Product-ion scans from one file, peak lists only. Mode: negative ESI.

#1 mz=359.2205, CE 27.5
59.0138 [260]
277.2174 [999]
278.2209 [130]
359.2210 [240]

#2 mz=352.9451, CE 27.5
59.0138 [999]
156.9910 [420]

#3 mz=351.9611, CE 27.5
59.0139 [171]
61.9884 [999]
63.9927 [50]
68.0142 [33]
135.0459 [34]
191.0560 [78]
206.9741 [107]
207.9758 [313]
208.9723 [568]
209.9496 [51]
209.9775 [75]

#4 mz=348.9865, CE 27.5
61.9883 [999]
206.9746 [804]
207.9757 [70]

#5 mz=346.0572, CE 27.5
61.9884 [999]
283.0602 [32]

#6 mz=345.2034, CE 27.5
61.9883 [999]

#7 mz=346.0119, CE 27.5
59.0138 [55]
61.9883 [999]
204.0001 [480]
205.0015 [45]

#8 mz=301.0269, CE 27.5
59.0138 [896]
115.0254 [76]
117.0047 [131]
159.0152 [999]
160.0165 [70]
201.0257 [225]
259.0162 [37]
301.0268 [507]

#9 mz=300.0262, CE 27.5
107.0141 [40]
108.0220 [37]
148.0170 [46]
151.0041 [86]
199.0402 [39]
215.0354 [28]
226.0273 [30]
227.0350 [72]
243.0299 [193]
255.0299 [328]
256.0335 [32]
271.0248 [735]
272.0288 [87]
300.0276 [999]

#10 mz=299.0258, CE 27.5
60.9931 [133]
78.9591 [39]
88.9882 [999]
137.0250 [50]

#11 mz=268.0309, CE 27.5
61.9883 [999]

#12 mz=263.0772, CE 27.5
59.0138 [999]

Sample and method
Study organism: Houttuynia cordata
Mass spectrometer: Q Exactive
Data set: Reference metabolome of Houttuynia cordata, several tissues, redundant spectra removed
